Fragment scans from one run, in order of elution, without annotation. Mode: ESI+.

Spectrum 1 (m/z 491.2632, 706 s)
215.1278 4.9; 491.2638 100.0

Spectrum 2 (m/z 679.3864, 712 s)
70.0649 13.0; 115.0869 10.1; 377.3160 8.3; 378.3182 5.5; 395.3263 6.9; 677.5769 6.1; 679.3867 100.0

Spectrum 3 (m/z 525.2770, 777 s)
201.1120 5.4; 525.2765 100.0

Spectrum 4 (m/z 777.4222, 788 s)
603.5310 5.4; 717.6121 9.3; 718.6156 4.2; 775.6543 4.2; 777.4215 100.0

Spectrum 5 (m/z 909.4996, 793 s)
909.4993 100.0

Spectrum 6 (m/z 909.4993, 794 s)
909.4995 100.0

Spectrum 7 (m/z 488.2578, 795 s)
215.1275 6.6; 488.2567 100.0

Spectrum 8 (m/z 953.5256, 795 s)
953.5251 100.0

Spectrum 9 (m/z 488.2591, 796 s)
215.1268 12.2; 488.2572 100.0

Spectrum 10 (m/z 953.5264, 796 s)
953.5255 100.0

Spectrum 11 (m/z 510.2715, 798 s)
89.0593 2.0; 121.0751 2.6; 125.0950 2.1; 215.1276 10.0; 510.2703 100.0

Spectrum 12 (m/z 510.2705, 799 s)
89.0589 3.9; 121.0750 8.3; 197.1174 3.3; 215.1273 22.9; 216.1298 4.3; 510.2710 100.0

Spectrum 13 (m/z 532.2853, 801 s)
89.0598 2.5; 121.0750 6.3; 199.1330 4.1; 215.1274 19.2; 216.1313 3.1; 259.1541 3.2; 532.2839 100.0

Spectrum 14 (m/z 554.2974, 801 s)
215.1283 9.0; 554.2965 100.0

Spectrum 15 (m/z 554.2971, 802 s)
121.0758 4.9; 215.1274 17.9; 554.2967 100.0

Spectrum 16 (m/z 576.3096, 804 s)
121.0755 6.1; 215.1269 21.3; 576.3093 100.0

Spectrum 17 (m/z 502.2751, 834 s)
199.1328 12.4; 215.1278 5.0; 502.2739 100.0

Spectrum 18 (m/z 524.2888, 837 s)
67.0541 3.1; 199.1331 13.6; 215.1284 7.7; 524.2869 100.0

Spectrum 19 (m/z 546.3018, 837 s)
199.1329 11.3; 215.1275 6.8; 546.3003 100.0

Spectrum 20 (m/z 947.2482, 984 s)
105.0332 2.7; 149.0593 13.0; 341.1012 2.9; 485.1194 100.0; 486.1227 29.0; 487.1253 4.3

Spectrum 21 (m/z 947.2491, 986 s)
105.0332 2.4; 149.0596 15.1; 150.0621 2.0; 485.1201 100.0; 486.1238 28.4; 487.1263 3.8

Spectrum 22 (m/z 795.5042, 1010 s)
195.0029 100.0; 198.9732 9.1; 603.5323 5.8; 793.4909 10.7; 795.5063 11.8

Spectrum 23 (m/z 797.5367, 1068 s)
67.0540 3.1; 69.0697 2.6; 195.0026 100.0; 196.0063 3.9; 603.5322 5.6; 625.5132 3.2; 797.5279 23.8

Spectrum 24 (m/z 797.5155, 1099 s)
69.0696 2.3; 79.0539 2.1; 95.0857 2.1; 195.0025 100.0; 196.0062 4.1; 603.5309 6.0; 625.5137 4.3; 626.5173 2.7; 797.5272 19.9

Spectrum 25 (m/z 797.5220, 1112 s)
81.0701 2.1; 95.0853 2.4; 195.0024 100.0; 196.0061 3.5; 603.5322 6.4; 604.5328 2.4; 625.5160 5.0; 626.5200 2.7; 797.5291 18.2

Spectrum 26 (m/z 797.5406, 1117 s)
69.0694 2.4; 95.0858 2.2; 195.0026 100.0; 196.0062 4.1; 603.5337 6.5; 604.5381 2.7; 625.5131 5.6; 626.5197 2.7

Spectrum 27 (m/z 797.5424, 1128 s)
67.0539 2.3; 95.0855 2.7; 195.0024 100.0; 196.0065 3.6; 603.5320 6.3; 604.5349 2.7; 625.5120 5.1

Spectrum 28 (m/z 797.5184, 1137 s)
69.0695 3.1; 81.0696 2.5; 95.0852 2.3; 195.0025 100.0; 196.0070 3.2; 603.5326 6.2; 604.5352 2.9; 625.5144 5.1; 626.5186 2.3; 797.5272 19.9

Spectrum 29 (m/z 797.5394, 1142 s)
67.0541 2.0; 69.0697 2.4; 83.0852 2.2; 195.0024 100.0; 196.0061 4.3; 603.5320 6.1; 604.5366 2.4; 625.5137 5.5; 797.5275 17.9

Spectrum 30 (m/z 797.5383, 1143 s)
69.0698 2.4; 195.0029 100.0; 196.0051 3.9; 603.5331 6.5; 625.5166 4.8; 626.5186 2.2; 797.5286 20.7

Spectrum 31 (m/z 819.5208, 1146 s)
124.9378 6.4; 198.9741 40.5; 216.9857 5.3; 819.5106 100.0

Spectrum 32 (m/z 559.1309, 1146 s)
559.1295 100.0

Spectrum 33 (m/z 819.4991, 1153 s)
124.9376 5.2; 198.9741 50.4; 819.5099 100.0

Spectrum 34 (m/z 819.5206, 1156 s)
124.9372 5.3; 198.9743 62.6; 819.5097 100.0

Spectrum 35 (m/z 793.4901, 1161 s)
195.0025 100.0; 198.9740 16.8; 603.5322 13.1; 625.5131 5.2; 793.4940 23.1

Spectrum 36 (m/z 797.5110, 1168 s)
69.0697 2.6; 95.0855 2.1; 195.0024 100.0; 196.0066 4.3; 603.5322 7.5; 604.5352 2.7; 625.5156 6.0; 626.5191 3.1

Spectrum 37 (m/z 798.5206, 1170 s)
67.0537 2.6; 69.0695 2.8; 81.0696 2.1; 195.0025 100.0; 196.0065 3.0; 309.2785 2.1; 603.5340 7.7; 604.5365 2.6; 625.5149 4.3; 798.5303 11.0

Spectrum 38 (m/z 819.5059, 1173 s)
124.9371 7.3; 198.9737 53.9; 199.9773 4.5; 216.9834 4.8; 819.5085 100.0

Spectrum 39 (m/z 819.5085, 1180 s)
124.9372 5.1; 198.9738 49.3; 819.5089 100.0

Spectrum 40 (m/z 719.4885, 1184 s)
195.0024 82.5; 196.0059 5.0; 523.4702 6.5; 549.4882 5.9; 717.4660 7.3; 719.4897 100.0

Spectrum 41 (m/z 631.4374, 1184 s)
90.9767 6.0; 158.9636 5.2; 226.9510 13.2; 631.4368 100.0

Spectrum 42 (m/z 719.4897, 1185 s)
195.0021 35.0; 523.4719 3.7; 549.4880 2.8; 717.4681 2.6; 719.4894 100.0

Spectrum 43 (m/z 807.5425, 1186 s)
184.0729 3.7; 739.4474 2.3; 740.4484 1.9; 807.5406 100.0

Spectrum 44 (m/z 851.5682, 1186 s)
793.4919 1.9; 851.5677 100.0

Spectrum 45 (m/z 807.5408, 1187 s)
184.0737 2.0; 739.4462 3.3; 807.5408 100.0

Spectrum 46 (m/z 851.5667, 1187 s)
851.5652 100.0

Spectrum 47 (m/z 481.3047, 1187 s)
283.2635 2.5; 481.3044 100.0

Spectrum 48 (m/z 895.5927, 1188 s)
895.5929 100.0

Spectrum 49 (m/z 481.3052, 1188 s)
283.2629 2.2; 481.3044 100.0

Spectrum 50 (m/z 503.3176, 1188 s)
283.2621 2.1; 501.3748 2.4; 503.3176 100.0

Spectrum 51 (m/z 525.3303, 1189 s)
283.2629 2.5; 523.4691 5.4; 525.3309 100.0

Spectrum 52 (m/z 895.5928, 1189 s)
895.5930 100.0

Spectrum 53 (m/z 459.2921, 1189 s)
457.3493 10.9; 459.2911 100.0

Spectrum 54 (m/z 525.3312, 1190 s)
283.2626 4.3; 523.4698 6.1; 525.3309 100.0

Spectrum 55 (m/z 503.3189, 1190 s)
283.2635 3.0; 501.3727 2.9; 503.3176 100.0

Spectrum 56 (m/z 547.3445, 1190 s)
545.4017 5.4; 547.3442 100.0

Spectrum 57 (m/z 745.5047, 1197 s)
195.0020 22.3; 577.5167 5.4; 745.5044 100.0

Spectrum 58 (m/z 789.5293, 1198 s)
198.9732 2.4; 309.2779 3.6; 789.5302 100.0

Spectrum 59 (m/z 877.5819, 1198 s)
198.9731 3.4; 739.4479 2.6; 819.5086 6.6; 820.5096 3.6; 875.5685 7.7; 877.5822 100.0

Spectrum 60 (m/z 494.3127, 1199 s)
309.2780 1.8; 494.3123 100.0

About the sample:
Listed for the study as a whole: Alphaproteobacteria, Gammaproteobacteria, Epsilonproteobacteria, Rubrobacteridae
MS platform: maXis
Preparation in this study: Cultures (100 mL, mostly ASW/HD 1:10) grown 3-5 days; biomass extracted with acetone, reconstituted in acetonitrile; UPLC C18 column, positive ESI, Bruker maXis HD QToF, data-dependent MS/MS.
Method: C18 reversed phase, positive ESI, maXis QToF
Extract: acetone extract of biomass
Material: bacterial cells
Study: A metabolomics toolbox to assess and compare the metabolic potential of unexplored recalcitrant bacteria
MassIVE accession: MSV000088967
